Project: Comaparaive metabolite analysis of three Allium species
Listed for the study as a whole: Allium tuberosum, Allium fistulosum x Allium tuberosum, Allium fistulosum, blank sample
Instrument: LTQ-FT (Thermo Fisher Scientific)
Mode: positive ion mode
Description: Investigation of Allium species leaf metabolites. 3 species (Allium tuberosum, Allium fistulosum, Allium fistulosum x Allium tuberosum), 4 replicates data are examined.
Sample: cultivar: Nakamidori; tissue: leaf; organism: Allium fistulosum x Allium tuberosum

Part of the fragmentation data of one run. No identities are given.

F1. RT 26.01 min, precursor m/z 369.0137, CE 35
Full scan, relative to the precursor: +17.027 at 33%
112.937  7 | 137.053  10 | 153.100  5 | 154.980  100 | 176.994  12 | 197.017  3 | 215.001  62 | 279.056  4 | 280.953  4 | 309.173  4 | 323.219  3 | 324.870  8 | 327.273  17 | 333.193  4 | 351.164  14 | 353.018  22 | 354.164  4

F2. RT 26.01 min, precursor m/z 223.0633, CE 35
207.006  100 | 208.952  7

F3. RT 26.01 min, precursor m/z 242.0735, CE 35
87.949  10 | 146.162  13 | 157.131  13 | 158.995  9 | 169.982  9 | 176.226  15 | 181.921  29 | 184.212  13 | 186.055  8 | 198.029  55 | 200.113  21 | 200.989  27 | 204.069  86 | 205.942  31 | 211.807  7 | 214.097  66 | 222.133  14 | 224.174  100 | 225.081  9 | 226.864  15 | 230.127  14 | 230.884  25

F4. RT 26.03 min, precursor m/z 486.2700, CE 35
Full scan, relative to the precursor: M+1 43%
306.135  14 | 350.117  100

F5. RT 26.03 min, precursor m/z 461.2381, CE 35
413.964  4 | 425.166  3 | 427.974  7 | 429.900  21 | 442.912  100 | 443.721  3 | 445.024  18

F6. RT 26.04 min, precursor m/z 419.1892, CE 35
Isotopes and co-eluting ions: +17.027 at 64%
186.909  9 | 205.129  7 | 246.139  5 | 252.104  5 | 270.128  28 | 288.146  95 | 289.221  7 | 328.219  5 | 343.777  5 | 354.954  5 | 362.890  6 | 373.129  8 | 375.115  13 | 378.164  100 | 382.076  24 | 388.926  5 | 390.207  5 | 395.904  22 | 396.892  7 | 401.087  21 | 402.432  12 | 403.273  16

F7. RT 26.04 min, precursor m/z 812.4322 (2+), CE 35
666.343  10 | 667.059  10 | 679.926  9 | 680.737  50 | 681.482  13 | 723.013  9 | 723.700  12 | 728.713  7 | 736.656  35 | 737.382  100 | 738.040  26 | 789.021  29 | 793.819  5 | 794.538  9 | 802.636  10 | 1066.613  6 | 1067.503  5 | 1164.618  7 | 1165.560  11 | 1166.527  16 | 1222.698  5 | 1223.672  6

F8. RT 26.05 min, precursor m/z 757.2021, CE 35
426.251  23 | 467.368  15 | 472.391  16 | 506.358  21 | 512.872  17 | 547.303  45 | 553.521  30 | 559.263  86 | 561.372  28 | 563.280  40 | 592.273  29 | 594.308  100 | 595.169  30 | 641.441  19 | 646.771  17 | 657.542  18 | 671.125  16 | 692.485  19 | 725.517  15 | 738.365  28 | 739.310  15 | 745.720  21

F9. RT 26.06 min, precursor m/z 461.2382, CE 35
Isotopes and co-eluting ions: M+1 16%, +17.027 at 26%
397.660  3 | 414.158  4 | 428.035  9 | 430.085  11 | 442.925  100 | 444.930  22 | 446.056  5

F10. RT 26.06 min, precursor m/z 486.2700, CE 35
306.143  16 | 350.138  100

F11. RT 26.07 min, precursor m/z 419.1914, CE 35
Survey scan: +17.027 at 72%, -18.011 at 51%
241.165  13 | 255.146  8 | 255.791  6 | 288.187  44 | 329.167  6 | 364.780  18 | 367.702  8 | 373.674  36 | 374.907  9 | 378.166  8 | 382.171  62 | 383.929  6 | 387.277  9 | 389.286  6 | 391.881  16 | 396.228  64 | 400.440  8 | 401.343  11 | 403.706  8 | 406.717  33 | 407.762  100 | 410.771  20

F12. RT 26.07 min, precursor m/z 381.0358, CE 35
312.034  45 | 312.944  100

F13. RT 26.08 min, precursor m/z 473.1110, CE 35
267.188  9 | 368.912  4 | 387.083  88 | 411.088  7 | 428.993  100 | 454.860  3

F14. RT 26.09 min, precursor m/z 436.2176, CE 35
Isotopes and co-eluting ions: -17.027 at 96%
192.010  11 | 195.148  82 | 276.777  8 | 315.099  15 | 337.291  10 | 341.061  25 | 372.092  9 | 374.817  11 | 382.724  18 | 390.004  64 | 391.008  15 | 391.963  22 | 395.044  10 | 404.355  51 | 408.026  13 | 411.671  23 | 417.191  31 | 418.175  100 | 420.087  22 | 426.753  11 | 427.752  9 | 434.177  13

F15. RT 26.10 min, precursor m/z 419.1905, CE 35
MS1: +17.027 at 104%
144.167  16 | 187.169  14 | 252.102  7 | 270.091  10 | 278.284  6 | 288.330  61 | 299.023  8 | 366.675  6 | 373.859  15 | 375.062  30 | 378.159  100 | 382.032  9 | 389.006  6 | 390.811  11 | 396.182  38 | 400.993  23 | 403.204  7 | 403.956  7 | 407.119  13 | 407.874  41 | 410.795  7 | 413.709  7

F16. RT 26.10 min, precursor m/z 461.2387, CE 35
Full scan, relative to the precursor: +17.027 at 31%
195.247  5 | 196.067  7 | 351.054  3 | 414.045  8 | 415.359  4 | 427.954  8 | 429.907  21 | 442.904  100 | 443.831  4 | 444.999  21 | 446.171  5

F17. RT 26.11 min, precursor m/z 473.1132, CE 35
267.070  10 | 369.029  4 | 385.042  3 | 387.075  87 | 411.181  7 | 428.927  100 | 455.223  4

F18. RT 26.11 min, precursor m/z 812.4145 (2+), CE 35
666.703  9 | 680.262  17 | 681.012  34 | 682.011  3 | 722.638  3 | 723.430  7 | 724.080  3 | 728.740  5 | 737.200  100 | 738.072  22 | 788.855  18 | 789.612  5 | 794.212  9 | 802.664  9 | 1066.568  5 | 1067.529  5 | 1164.514  4 | 1165.550  8 | 1166.541  12 | 1167.504  3 | 1222.596  4 | 1223.574  5

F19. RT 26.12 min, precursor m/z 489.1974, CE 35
177.133  3 | 205.208  3 | 223.119  46 | 241.090  100 | 359.218  8 | 442.930  4 | 471.129  3

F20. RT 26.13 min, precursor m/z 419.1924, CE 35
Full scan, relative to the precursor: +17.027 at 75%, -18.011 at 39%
241.290  5 | 255.081  8 | 288.135  22 | 332.203  7 | 367.852  9 | 368.818  6 | 373.291  7 | 373.993  22 | 375.453  5 | 378.069  14 | 382.260  20 | 387.244  11 | 389.331  7 | 391.734  8 | 396.102  100 | 397.426  29 | 398.137  7 | 401.006  7 | 403.731  8 | 404.728  9 | 407.912  92 | 410.654  20

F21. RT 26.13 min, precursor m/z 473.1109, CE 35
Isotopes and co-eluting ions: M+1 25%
267.060  10 | 309.089  3 | 369.012  5 | 385.081  3 | 387.042  89 | 411.013  7 | 429.080  100 | 455.027  4

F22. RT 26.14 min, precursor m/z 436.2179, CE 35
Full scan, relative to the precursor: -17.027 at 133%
149.078  13 | 185.214  14 | 195.138  36 | 223.999  16 | 297.262  12 | 309.967  12 | 337.089  39 | 351.094  15 | 354.744  20 | 381.063  25 | 390.059  23 | 392.945  17 | 395.275  15 | 404.096  41 | 404.717  48 | 408.053  29 | 412.964  23 | 418.117  100 | 419.029  22 | 420.174  22 | 421.010  32 | 429.522  42

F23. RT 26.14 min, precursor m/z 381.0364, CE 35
311.955  32 | 313.011  100

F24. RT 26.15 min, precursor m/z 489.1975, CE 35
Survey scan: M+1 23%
177.072  4 | 223.129  49 | 241.058  100 | 359.128  3

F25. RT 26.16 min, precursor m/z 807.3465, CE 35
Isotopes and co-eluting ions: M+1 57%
448.222  4 | 480.115  3 | 492.144  31 | 613.180  33 | 627.378  3 | 644.446  9 | 645.173  100 | 775.218  20

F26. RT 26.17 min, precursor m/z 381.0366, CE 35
311.926  32 | 312.923  100

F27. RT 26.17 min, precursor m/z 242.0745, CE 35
138.182  4 | 172.118  4 | 181.963  6 | 183.050  4 | 188.968  4 | 196.062  12 | 198.054  5 | 200.982  18 | 204.213  25 | 205.869  17 | 211.208  5 | 212.120  5 | 214.032  12 | 214.811  5 | 219.010  4 | 224.143  100 | 225.009  17 | 227.179  4 | 228.155  8 | 230.122  8 | 232.980  7 | 234.078  11

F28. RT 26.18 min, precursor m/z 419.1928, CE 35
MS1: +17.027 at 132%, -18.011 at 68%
240.260  5 | 241.179  10 | 283.794  14 | 288.270  15 | 340.780  5 | 368.422  5 | 374.006  20 | 378.147  14 | 382.359  39 | 383.221  6 | 385.233  3 | 389.215  5 | 391.156  5 | 396.131  100 | 397.328  22 | 401.122  9 | 403.328  14 | 404.181  6 | 407.023  50 | 407.979  60 | 409.126  6 | 410.708  18

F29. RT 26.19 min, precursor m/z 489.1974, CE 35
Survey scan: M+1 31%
205.115  3 | 223.176  49 | 241.080  100 | 444.991  3 | 471.092  4

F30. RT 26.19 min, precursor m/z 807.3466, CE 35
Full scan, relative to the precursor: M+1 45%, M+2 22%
460.217  3 | 492.074  26 | 613.087  29 | 645.085  100 | 775.196  20

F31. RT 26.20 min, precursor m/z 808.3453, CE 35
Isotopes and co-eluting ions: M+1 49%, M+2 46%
492.138  20 | 493.266  22 | 613.147  20 | 614.191  23 | 628.310  6 | 644.495  5 | 645.107  85 | 646.152  100 | 680.562  3 | 775.205  15 | 776.199  25 | 780.231  9 | 780.929  4

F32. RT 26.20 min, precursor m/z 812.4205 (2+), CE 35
666.128  5 | 667.037  9 | 680.240  18 | 681.001  37 | 722.787  4 | 723.457  9 | 728.732  5 | 737.146  100 | 737.932  21 | 738.662  6 | 789.032  19 | 794.148  10 | 802.635  10 | 1066.480  4 | 1067.450  5 | 1164.584  4 | 1165.590  11 | 1166.594  14 | 1222.587  4 | 1223.565  5

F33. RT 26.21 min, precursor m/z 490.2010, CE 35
177.131  10 | 223.091  48 | 224.214  38 | 241.074  59 | 242.215  100 | 276.095  8 | 328.223  10 | 353.079  9 | 361.018  21 | 384.158  8 | 398.381  8 | 401.736  10 | 404.018  10 | 415.125  10 | 430.899  9 | 443.844  13 | 446.246  34 | 449.124  11 | 471.668  21 | 472.312  21 | 473.478  9 | 480.906  11

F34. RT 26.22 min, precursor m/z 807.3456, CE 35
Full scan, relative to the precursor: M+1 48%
492.164  28 | 613.144  23 | 645.080  100 | 775.168  27

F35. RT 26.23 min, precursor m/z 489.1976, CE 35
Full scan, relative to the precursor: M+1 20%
177.191  7 | 223.092  45 | 241.185  100 | 274.968  5 | 359.155  9 | 360.190  4 | 403.213  4 | 445.085  12 | 471.113  9

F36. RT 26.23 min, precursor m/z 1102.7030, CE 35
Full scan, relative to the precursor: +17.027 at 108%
339.307  11 | 485.369  27 | 486.355  17 | 487.301  9 | 505.372  6 | 607.231  10 | 608.239  10 | 647.269  33 | 648.359  37 | 665.250  100 | 666.253  98 | 746.402  7 | 860.307  7 | 876.371  6 | 891.479  7 | 892.398  18 | 893.243  10 | 971.569  7 | 1043.455  7 | 1044.404  27 | 1083.498  10 | 1084.642  62

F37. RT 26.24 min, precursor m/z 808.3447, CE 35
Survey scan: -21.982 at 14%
379.182  4 | 461.368  3 | 492.262  27 | 493.267  16 | 523.340  3 | 613.053  14 | 614.178  22 | 627.234  3 | 645.166  58 | 646.149  100 | 652.378  3 | 680.440  4 | 689.706  3 | 774.883  10 | 775.750  28 | 776.421  14 | 780.457  14 | 790.418  7 | 791.428  9

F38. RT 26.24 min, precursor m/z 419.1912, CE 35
241.184  13 | 255.015  14 | 288.090  36 | 340.776  10 | 367.812  11 | 373.085  11 | 373.901  37 | 378.141  51 | 382.250  47 | 386.961  11 | 391.785  16 | 396.055  100 | 396.916  12 | 397.672  39 | 400.868  12 | 403.488  8 | 404.866  11 | 407.246  43 | 407.895  82 | 409.989  14 | 410.761  42 | 411.718  9

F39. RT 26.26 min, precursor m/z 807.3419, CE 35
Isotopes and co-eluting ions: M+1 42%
448.042  3 | 492.146  29 | 613.064  40 | 645.159  100 | 684.187  6 | 775.133  28

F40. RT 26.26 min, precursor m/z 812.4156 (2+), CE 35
666.763  10 | 680.250  20 | 681.016  37 | 682.052  5 | 722.699  5 | 723.687  12 | 729.064  3 | 737.184  100 | 738.007  32 | 789.072  29 | 794.182  9 | 802.634  9 | 1066.490  5 | 1067.474  6 | 1164.608  3 | 1165.575  8 | 1166.608  14 | 1167.609  5 | 1222.592  5 | 1223.569  5

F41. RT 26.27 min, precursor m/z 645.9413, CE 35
270.959  15 | 431.935  46 | 433.359  51 | 434.774  11 | 436.085  65 | 492.083  17 | 504.320  18 | 507.925  100 | 548.019  22 | 585.154  13 | 586.902  24 | 589.120  13 | 599.229  16 | 600.135  19 | 601.224  37 | 603.346  12 | 609.306  14 | 613.967  21 | 627.161  76 | 628.223  32 | 631.123  23 | 639.129  12

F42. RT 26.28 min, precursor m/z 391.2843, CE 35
148.982  100 | 162.950  5 | 167.105  18 | 226.235  4 | 229.163  6 | 254.115  4 | 259.824  4 | 279.064  30 | 285.102  4 | 300.374  4 | 301.203  5 | 303.097  6 | 316.937  3 | 324.934  10 | 326.399  6 | 327.070  40 | 331.214  4 | 345.134  11 | 347.662  3 | 350.094  4 | 363.175  6 | 373.171  19

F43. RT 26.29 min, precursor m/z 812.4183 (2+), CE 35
666.199  6 | 667.003  11 | 680.224  22 | 681.044  48 | 723.301  13 | 723.948  5 | 728.278  4 | 729.229  5 | 736.781  46 | 737.528  100 | 738.538  6 | 789.012  26 | 794.168  14 | 802.659  12 | 1066.495  5 | 1067.586  6 | 1164.487  5 | 1165.558  13 | 1166.597  14 | 1167.663  4 | 1222.622  5 | 1223.675  5

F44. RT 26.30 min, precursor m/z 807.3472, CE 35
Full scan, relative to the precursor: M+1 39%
419.062  3 | 461.347  3 | 492.026  16 | 522.148  7 | 549.081  5 | 595.099  4 | 612.519  4 | 613.253  48 | 626.504  4 | 644.656  25 | 645.279  100 | 652.281  6 | 684.277  12 | 739.735  4 | 761.037  4 | 775.134  70 | 781.824  4 | 787.343  3 | 789.490  15

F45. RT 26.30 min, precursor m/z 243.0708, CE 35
143.179  3 | 157.151  8 | 170.162  4 | 171.175  6 | 178.113  7 | 187.152  9 | 195.060  4 | 197.238  8 | 199.051  26 | 202.028  31 | 205.206  4 | 207.142  11 | 212.034  7 | 214.143  9 | 215.161  3 | 221.926  100 | 224.091  3 | 225.184  88 | 227.183  9 | 232.282  11 | 235.214  14 | 236.170  4

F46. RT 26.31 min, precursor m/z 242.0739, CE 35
109.032  19 | 124.101  9 | 153.159  16 | 169.995  9 | 176.045  19 | 178.007  9 | 180.078  7 | 189.235  24 | 194.021  18 | 197.941  7 | 201.059  29 | 203.967  32 | 212.035  8 | 214.153  18 | 219.023  25 | 220.139  29 | 222.202  40 | 223.177  30 | 224.208  100 | 225.268  54 | 230.071  27 | 233.136  33

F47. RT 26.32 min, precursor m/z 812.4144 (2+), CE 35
666.730  10 | 667.551  4 | 679.804  5 | 680.694  43 | 681.488  11 | 722.747  4 | 723.572  9 | 728.668  5 | 737.136  100 | 737.999  29 | 789.041  22 | 794.258  9 | 795.206  4 | 802.663  11 | 1066.488  5 | 1067.548  6 | 1164.647  7 | 1165.555  9 | 1166.518  15 | 1167.607  4 | 1222.556  4 | 1223.612  6

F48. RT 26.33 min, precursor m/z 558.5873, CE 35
456.292  10 | 461.732  5 | 462.431  82 | 465.793  12 | 471.711  100 | 503.475  17 | 509.308  9 | 537.359  5 | 546.483  8 | 547.195  17

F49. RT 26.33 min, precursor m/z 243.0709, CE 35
88.120  15 | 147.146  8 | 152.881  6 | 167.798  7 | 168.970  5 | 174.034  4 | 177.913  8 | 186.954  11 | 197.138  21 | 198.925  29 | 201.913  59 | 206.942  7 | 208.925  5 | 211.213  13 | 212.906  9 | 215.066  43 | 216.112  5 | 222.234  85 | 223.014  13 | 225.117  100 | 230.075  16 | 230.959  19

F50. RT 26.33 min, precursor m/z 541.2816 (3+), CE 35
491.328  12 | 497.763  3 | 509.683  8 | 525.586  7 | 680.105  4 | 736.561  100 | 737.444  7

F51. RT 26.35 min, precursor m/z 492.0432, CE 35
219.114  3 | 362.889  11 | 413.014  100 | 447.130  8 | 448.206  4

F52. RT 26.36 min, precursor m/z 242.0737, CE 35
73.017  8 | 133.151  11 | 141.108  19 | 143.131  9 | 169.192  15 | 182.853  12 | 184.030  23 | 189.242  25 | 195.940  10 | 201.056  39 | 204.061  60 | 205.830  28 | 210.264  14 | 211.935  22 | 214.204  17 | 221.079  71 | 222.002  93 | 224.033  100 | 224.917  38 | 230.159  40 | 232.903  79 | 234.074  16

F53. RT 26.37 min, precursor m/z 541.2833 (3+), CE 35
491.334  19 | 497.931  7 | 509.776  12 | 525.378  4 | 526.063  5 | 582.975  4 | 680.394  4 | 736.333  100 | 737.010  69

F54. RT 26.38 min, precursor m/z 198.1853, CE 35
81.081  24 | 83.109  39 | 95.123  20 | 107.056  28 | 108.093  4 | 109.064  5 | 110.099  5 | 111.088  19 | 125.148  8 | 130.107  9 | 135.165  7 | 136.180  7 | 139.146  5 | 154.152  31 | 156.165  5 | 156.993  5 | 163.124  7 | 170.058  100 | 180.119  55 | 181.058  5

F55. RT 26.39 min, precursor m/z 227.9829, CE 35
113.056  20 | 114.093  7 | 166.082  4 | 168.206  3 | 186.900  100 | 193.229  3 | 207.075  7 | 209.255  20 | 210.147  17 | 211.077  14 | 212.104  20 | 215.797  4 | 218.800  9

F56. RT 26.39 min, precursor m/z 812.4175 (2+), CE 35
666.261  7 | 666.932  13 | 680.242  26 | 680.973  49 | 682.051  4 | 722.643  4 | 723.546  16 | 729.024  4 | 736.663  32 | 737.365  100 | 738.029  23 | 789.018  27 | 793.793  4 | 794.501  11 | 802.733  11 | 1066.490  5 | 1067.594  6 | 1164.546  5 | 1165.519  10 | 1166.546  16 | 1222.593  5 | 1223.627  9

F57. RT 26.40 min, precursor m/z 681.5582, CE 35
286.278  28 | 439.294  21 | 458.975  25 | 466.308  25 | 519.374  53 | 520.306  17 | 573.607  18 | 577.069  60 | 578.580  28 | 585.273  17 | 595.785  25 | 605.141  22 | 622.905  58 | 624.352  80 | 635.838  18 | 637.289  66 | 657.387  100 | 663.493  85 | 664.412  24 | 665.983  38 | 667.079  70 | 672.671  29

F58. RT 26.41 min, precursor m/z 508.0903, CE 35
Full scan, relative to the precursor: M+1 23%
282.832  14 | 296.195  29 | 296.967  13 | 334.057  12 | 335.061  12 | 346.118  18 | 360.784  13 | 414.056  12 | 436.190  21 | 443.095  15 | 455.194  20 | 458.997  13 | 461.009  14 | 462.132  21 | 463.035  15 | 464.104  25 | 475.015  23 | 475.960  100 | 478.506  12 | 484.821  15 | 490.138  75 | 492.020  83

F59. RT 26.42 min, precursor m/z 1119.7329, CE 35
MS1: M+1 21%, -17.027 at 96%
326.028  12 | 436.988  6 | 447.780  7 | 503.085  34 | 524.499  28 | 608.394  33 | 612.073  39 | 622.564  11 | 748.174  5 | 756.383  31 | 803.380  13 | 806.254  24 | 944.681  100 | 947.296  12 | 949.208  29 | 950.050  70 | 961.329  16 | 986.196  34 | 1069.080  6 | 1083.587  11 | 1087.136  47 | 1101.497  14

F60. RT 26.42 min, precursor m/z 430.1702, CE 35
127.099  8 | 137.143  11 | 145.076  8 | 161.201  12 | 177.103  7 | 187.078  9 | 189.081  100 | 207.106  27 | 212.183  5 | 227.175  5 | 231.039  93 | 245.187  6 | 248.086  31 | 248.964  12 | 255.190  44 | 266.100  31 | 273.191  85 | 359.119  42 | 377.109  59 | 395.009  6 | 397.126  5 | 398.198  7

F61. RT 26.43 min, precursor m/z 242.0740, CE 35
121.097  11 | 166.077  8 | 176.142  7 | 183.111  11 | 189.228  31 | 190.070  22 | 198.250  14 | 199.151  10 | 201.029  20 | 201.977  8 | 203.171  22 | 204.122  34 | 206.078  18 | 207.119  11 | 209.265  10 | 210.187  10 | 212.954  8 | 214.133  25 | 221.970  29 | 223.881  100 | 227.027  12 | 228.180  14

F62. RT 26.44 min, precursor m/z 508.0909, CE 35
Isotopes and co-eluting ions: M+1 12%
222.880  9 | 277.110  9 | 293.783  9 | 313.664  14 | 341.035  16 | 377.689  24 | 391.038  13 | 395.891  12 | 411.485  9 | 427.662  11 | 443.945  21 | 445.150  20 | 459.317  12 | 462.159  9 | 462.825  10 | 464.102  19 | 472.670  10 | 475.981  100 | 489.517  21 | 490.331  46 | 492.065  29 | 496.184  16

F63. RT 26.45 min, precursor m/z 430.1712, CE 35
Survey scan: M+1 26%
127.029  8 | 137.138  12 | 144.985  6 | 161.203  15 | 187.112  9 | 189.141  100 | 191.079  5 | 207.142  24 | 227.140  7 | 231.054  95 | 245.294  6 | 248.084  35 | 249.019  10 | 255.067  38 | 266.001  34 | 273.119  87 | 291.189  8 | 358.949  37 | 377.006  77 | 395.114  10 | 397.077  7 | 398.136  9
